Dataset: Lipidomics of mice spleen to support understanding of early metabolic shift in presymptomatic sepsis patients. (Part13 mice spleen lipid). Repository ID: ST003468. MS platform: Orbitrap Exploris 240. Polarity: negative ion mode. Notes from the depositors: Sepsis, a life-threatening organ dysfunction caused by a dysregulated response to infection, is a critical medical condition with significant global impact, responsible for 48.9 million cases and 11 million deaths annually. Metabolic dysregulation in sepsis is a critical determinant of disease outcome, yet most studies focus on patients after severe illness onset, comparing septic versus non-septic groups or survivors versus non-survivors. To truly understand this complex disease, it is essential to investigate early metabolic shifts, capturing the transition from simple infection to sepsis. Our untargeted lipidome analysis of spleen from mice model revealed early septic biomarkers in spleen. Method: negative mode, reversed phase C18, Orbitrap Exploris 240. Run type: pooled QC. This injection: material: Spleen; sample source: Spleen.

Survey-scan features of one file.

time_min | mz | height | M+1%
1.05 | 756.072 | 3.3e6 | 58
1.06 | 505.045 | 2.3e7 | 34
1.06 | 832.071 | 1.7e7 | 70
1.06 | 803.116 | 4.1e6 | 69
1.07 | 389.076 | 6.7e7 | 32
1.07 | 435.082 | 4.0e7 | 32
1.07 | 830.091 | 1.1e7 | 73
1.07 | 202.079 | 5.1e6 | 12
1.08 | 373.045 | 6.7e6 | 28
1.08 | 564.330 | 4.9e6 | 31
1.09 | 828.113 | 1.4e7 | 71
1.09 | 500.278 | 4.0e6 | 33
1.10 | 503.066 | 3.6e7 | 38
1.10 | 532.019 | 1.8e7 | 42
1.13 | 521.991 | 1.2e7 | 38
1.17 | 609.038 | 2.9e6 | 49
1.27 | 489.051 | 3.2e6 | 37
1.30 | 206.973 | 4.3e6 | 5
1.34 | 533.058 | 1.3e7 | 42
1.34 | 562.012 | 5.6e6 | 43
1.34 | 551.983 | 4.1e6 | 46
1.34 | 980.108 | 4.0e6 | 90
1.36 | 540.330 | 6.0e6 | 30
1.37 | 532.019 | 5.1e6 | 38
1.37 | 521.991 | 4.1e6 | 41
1.38 | 503.066 | 1.2e7 | 40
1.39 | 563.033 | 1.1e7 | 42
1.39 | 591.986 | 6.2e6 | 45
1.39 | 581.958 | 5.6e6 | 40
1.41 | 447.064 | 9.1e6 | 36
1.41 | 225.008 | 7.4e6 | -
1.41 | 297.047 | 6.9e6 | -
1.42 | 577.085 | 4.4e7 | 46
1.42 | 976.150 | 1.7e7 | 80
1.42 | 606.038 | 1.2e7 | 47
1.42 | 993.202 | 5.2e6 | 87
1.42 | 573.390 | 2.9e6 | 29
1.43 | 373.045 | 6.8e7 | 30
1.43 | 223.028 | 5.3e7 | -
1.43 | 239.060 | 5.0e7 | -
1.43 | 463.095 | 1.4e7 | 40
1.43 | 509.100 | 7.2e6 | 42
1.43 | 224.027 | 6.4e6 | 8
1.43 | 240.059 | 6.4e6 | 7
1.43 | 241.056 | 5.7e6 | -
1.43 | 579.062 | 5.6e6 | 47
1.43 | 225.025 | 4.8e6 | -
1.43 | 202.079 | 4.1e6 | 12
1.43 | 706.971 | 3.9e6 | 53
1.43 | 561.041 | 3.6e6 | 51
1.48 | 580.086 | 3.3e6 | 34
1.49 | 596.010 | 9.5e6 | 47
1.58 | 655.062 | 3.7e6 | 46
1.68 | 683.057 | 4.7e6 | 51
1.69 | 567.088 | 3.5e6 | 49
1.78 | 596.010 | 3.9e6 | 44
1.78 | 606.038 | 3.4e6 | 45
1.81 | 473.073 | 7.5e6 | 31
1.81 | 502.027 | 3.1e6 | 32
1.83 | 607.077 | 4.2e6 | 50
1.89 | 637.053 | 4.1e6 | 49
1.93 | 206.973 | 4.2e6 | -
1.99 | 651.104 | 3.2e7 | 56
1.99 | 299.026 | 5.1e6 | 22
1.99 | 371.066 | 3.0e6 | 28
2.00 | 1125.188 | 1.0e7 | -
2.00 | 1127.187 | 6.0e6 | 57
2.01 | 635.059 | 4.5e6 | 51
2.01 | 1141.239 | 4.5e6 | 104
2.02 | 239.060 | 1.6e8 | -
2.02 | 223.028 | 9.9e7 | -
2.02 | 313.078 | 7.1e7 | 24
2.02 | 581.140 | 3.2e7 | 48
2.02 | 240.059 | 2.3e7 | 8
2.02 | 241.056 | 1.6e7 | 2
2.02 | 224.027 | 1.3e7 | 10
2.02 | 297.047 | 1.0e7 | -
2.02 | 225.025 | 1.0e7 | -
2.02 | 202.079 | 4.2e6 | 11
2.02 | 480.309 | 3.0e6 | 30
2.03 | 1124.187 | 9.5e6 | -
2.03 | 1126.187 | 8.9e6 | -
2.03 | 654.102 | 5.1e6 | 34
2.07 | 680.057 | 7.1e6 | 51
2.07 | 523.062 | 5.0e6 | 40
2.09 | 670.028 | 6.9e6 | 54
2.15 | 671.099 | 3.7e6 | 66
2.15 | 523.061 | 3.2e6 | 45
2.16 | 595.101 | 5.9e6 | 57
2.17 | 371.066 | 7.4e6 | 29
2.17 | 507.121 | 6.7e6 | -
2.18 | 667.533 | 1.7e7 | 41
2.18 | 666.536 | 4.0e6 | -
2.19 | 445.239 | 4.3e6 | 25
2.21 | 206.973 | 4.1e6 | 5
2.22 | 567.088 | 1.1e8 | 51
2.22 | 521.082 | 3.3e7 | 45
2.23 | 635.075 | 6.7e6 | 43
2.23 | 299.026 | 4.8e6 | -
2.23 | 557.059 | 4.3e6 | 50
